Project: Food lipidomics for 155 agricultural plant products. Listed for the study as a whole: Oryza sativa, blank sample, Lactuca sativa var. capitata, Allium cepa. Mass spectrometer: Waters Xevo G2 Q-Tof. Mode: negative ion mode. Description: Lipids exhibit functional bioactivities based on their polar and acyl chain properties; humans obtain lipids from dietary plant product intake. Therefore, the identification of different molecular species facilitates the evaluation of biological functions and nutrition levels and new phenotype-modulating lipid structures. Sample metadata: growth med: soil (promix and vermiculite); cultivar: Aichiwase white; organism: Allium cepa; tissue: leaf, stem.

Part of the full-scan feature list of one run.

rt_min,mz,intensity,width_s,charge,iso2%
8.88,239.065,4.0e2,2,-,-
8.88,136.050,3.1e2,2,-,-
8.88,159.975,3.0e2,3,-,-
8.88,115.923,2.1e2,2,-,-
8.88,144.878,5.7e2,2,-,-
8.89,924.890,5.6e2,3,1,-
8.89,146.879,2.4e2,2,-,-
8.89,187.938,2.2e2,3,-,-
8.89,672.467,5.2e2,2,-,-
8.89,696.474,5.0e2,5,-,-
8.89,159.978,2.9e2,3,-,-
8.89,693.450,3.9e2,5,-,-
8.90,195.811,4.5e2,6,-,-
8.90,691.422,3.4e2,2,-,-
8.90,134.034,2.9e2,6,-,-
8.90,923.881,7.3e2,5,-,-
8.90,106.043,3.0e2,4,-,-
8.90,123.055,2.7e2,3,-,-
8.90,819.530,2.4e2,2,-,-
8.90,157.931,2.1e2,2,-,-
8.90,107.025,2.1e2,3,-,-
8.91,669.454,8.2e2,6,-,-
8.91,112.998,2.2e2,2,-,-
8.92,925.883,2.0e2,2,-,-
8.92,695.472,7.4e2,5,-,-
8.92,937.552,7.0e2,2,-,-
8.92,197.806,4.3e2,2,-,-
8.92,870.617,4.2e2,2,-,-
8.92,1447.963,2.1e2,3,-,-
8.93,320.717,2.8e2,3,-,-
8.93,187.941,2.7e2,3,-,-
8.93,485.282,3.0e2,2,-,-
8.94,871.632,3.4e2,3,-,-
8.94,219.843,6.7e2,1,-,-
8.94,322.714,3.2e2,4,-,-
8.95,197.808,7.5e2,7,-,-
8.95,138.018,2.1e2,2,-,-
8.95,144.881,5.2e2,4,-,-
8.96,321.907,2.3e2,2,-,-
8.96,693.451,4.3e2,1,-,-
8.96,199.804,2.9e2,8,-,-
8.97,221.844,6.2e2,3,-,-
8.97,938.535,3.2e2,2,-,-
8.97,181.941,2.0e2,2,-,-
8.98,697.492,7.0e2,2,-,-
8.98,670.465,2.8e2,2,-,-
8.98,318.719,2.4e2,2,-,-
8.98,255.825,3.5e2,2,-,-
8.98,231.928,2.3e2,1,-,-
8.99,110.041,2.9e2,1,-,-
8.99,430.630,2.4e2,3,-,-
9.00,101.933,2.4e2,2,-,-
9.00,870.637,3.6e2,1,-,-
9.00,106.040,3.2e2,5,-,-
9.00,769.425,2.1e2,1,-,-
9.00,694.451,2.1e2,1,-,-
9.00,697.477,5.2e2,2,-,-
9.00,134.035,3.8e2,3,-,-
9.01,696.470,4.1e2,3,-,-
9.01,157.933,2.0e2,4,-,-
9.01,693.463,3.2e2,2,-,-
9.02,144.881,4.2e2,4,-,-
9.02,670.459,2.6e2,2,-,-
9.02,194.083,3.9e2,2,-,-
9.03,255.820,2.3e2,1,-,-
9.03,673.470,2.3e2,2,-,-
9.04,146.878,4.0e2,2,-,-
9.04,182.838,2.8e2,3,-,-
9.05,280.911,4.0e2,2,-,-
9.05,187.940,2.3e2,3,-,-
9.05,870.615,2.1e2,3,-,-
9.05,324.717,2.1e2,1,-,-
9.05,696.479,3.4e2,2,-,-
9.05,320.718,2.9e2,4,-,-
9.06,257.819,3.5e2,3,-,-
9.07,199.809,4.3e2,2,-,-
9.07,485.280,2.5e2,2,-,-
9.07,219.841,3.5e2,2,-,-
9.08,693.450,3.7e2,4,1,-
9.08,937.526,3.0e2,2,-,-
9.08,672.466,5.8e2,3,-,-
9.09,698.474,4.2e2,2,-,-
9.10,197.808,7.0e2,3,-,-
9.10,107.025,2.0e2,2,-,-
9.10,938.527,3.5e2,3,-,-
9.10,221.844,3.2e2,1,-,-
9.10,159.979,2.7e2,2,-,-
9.11,322.717,4.6e2,4,-,-
9.11,842.595,2.4e2,2,-,-
9.11,1447.977,2.1e2,3,-,-
9.13,125.035,3.2e2,2,-,-
9.13,106.040,3.6e2,4,-,-
9.13,199.808,2.8e2,2,-,-
9.14,697.481,4.4e2,3,-,-
9.14,693.460,3.2e2,3,-,-
9.15,142.882,3.4e2,5,-,-
9.15,856.615,2.5e2,2,-,-
9.15,180.841,6.9e2,2,-,-
9.15,996.802,3.1e2,4,-,-
9.15,123.057,2.6e2,2,-,-
9.15,221.842,2.3e2,3,-,-
9.15,951.540,4.7e2,2,-,-
9.16,975.829,3.8e2,2,-,-
9.16,672.468,3.6e2,4,-,-
9.16,101.932,2.8e2,6,-,-
9.16,320.723,3.1e2,3,-,-
9.16,921.855,3.0e2,3,-,-
9.16,162.838,2.0e2,3,-,-
9.17,159.976,3.2e2,1,-,-
9.17,697.491,2.8e2,2,-,-
9.17,951.508,2.7e2,3,-,-
9.18,322.712,3.7e2,2,-,-
9.18,142.882,3.5e2,1,-,-
9.19,937.519,6.8e2,1,-,-
9.19,261.889,2.1e2,2,-,-
9.20,187.944,3.2e2,1,-,-
9.20,976.826,6.6e2,4,-,-
9.20,921.864,6.4e2,2,-,-
9.20,219.848,5.4e2,3,-,-
9.20,694.454,3.0e2,2,-,-
9.20,182.838,2.6e2,2,-,-
9.20,691.431,2.8e2,3,-,-
9.21,124.052,3.7e2,2,-,-
9.21,952.501,3.0e2,4,-,-
9.21,127.052,2.2e2,2,-,-
9.21,870.626,3.0e2,2,-,-
9.21,106.044,2.7e2,2,-,-
9.22,324.714,3.4e2,1,-,-
9.23,123.057,4.4e2,3,-,-
9.23,148.050,3.0e2,3,-,-
9.24,199.807,3.5e2,4,-,-
9.24,137.038,2.7e2,1,-,-
9.24,286.751,2.5e2,2,-,-
9.24,937.528,2.3e2,5,-,-
9.24,977.807,2.2e2,3,-,-
9.24,318.716,2.4e2,3,-,-
9.24,938.536,2.2e2,3,-,-
9.24,219.843,3.2e2,3,-,-
9.25,106.039,3.4e2,3,-,-
9.25,115.921,2.6e2,1,-,-
9.27,121.037,2.0e2,2,-,-
9.27,123.057,2.3e2,1,-,-
9.28,127.050,3.5e2,2,-,-
9.28,221.839,7.3e2,3,-,-
9.28,697.471,2.6e2,3,-,-
9.29,180.837,8.2e2,3,-,-
9.29,693.448,6.1e2,2,-,-
9.29,136.051,2.4e2,2,-,-
9.29,1447.970,2.3e2,2,-,-
9.30,144.882,5.7e2,8,-,-
9.30,119.022,2.1e2,2,-,-
9.30,125.036,2.0e2,3,-,-
9.30,672.473,6.1e2,3,-,-
9.30,320.718,4.3e2,1,-,-
9.30,952.931,2.0e2,2,-,-
9.30,157.932,2.0e2,3,-,-
9.30,691.452,6.8e2,2,-,-
9.30,142.883,3.6e2,6,-,-
9.31,669.450,8.4e2,11,-,-
9.31,951.908,3.0e2,3,-,-
9.31,134.035,2.3e2,5,-,-
9.32,976.822,3.6e2,2,-,-
9.32,115.921,2.7e2,1,-,-
9.32,769.459,2.1e2,1,-,-
9.32,199.803,3.1e2,1,-,-
9.32,219.847,6.2e2,2,-,-
9.33,697.484,5.5e2,4,-,-
9.34,693.453,3.3e2,3,-,-
9.34,137.010,2.3e2,3,-,-
9.34,938.549,2.7e2,3,-,-
9.35,148.050,3.2e2,2,-,-
9.35,128.036,2.3e2,2,-,-
9.35,195.814,5.3e2,4,-,-
9.35,870.618,2.6e2,3,-,-
9.35,127.049,2.3e2,3,-,-
9.36,197.807,7.4e2,3,-,-
9.36,261.892,2.9e2,2,-,-
9.37,322.714,6.3e2,7,-,-
9.37,672.461,4.9e2,2,-,-
9.37,142.879,4.7e2,2,-,-
9.37,110.043,2.1e2,3,-,-
9.38,670.457,4.0e2,3,-,-
9.38,144.881,5.0e2,2,-,-
9.38,428.630,2.1e2,2,-,-
9.39,221.840,2.6e2,2,-,-
9.39,134.036,2.1e2,2,-,-
9.39,697.468,3.7e2,4,-,-
9.39,159.975,3.6e2,3,-,-
9.39,199.807,3.2e2,2,-,-
9.39,124.051,2.5e2,3,-,-
9.40,938.533,4.2e2,3,-,-
9.40,101.929,3.4e2,2,-,-
9.40,691.423,2.2e2,2,-,-
9.40,195.811,7.4e2,2,-,-
9.40,696.466,5.6e2,2,-,-
9.40,756.446,5.4e2,2,-,-
9.40,125.039,2.3e2,2,-,-
9.41,672.475,5.0e2,4,-,-
9.41,142.882,4.0e2,4,-,-
9.41,278.919,2.4e2,1,-,-
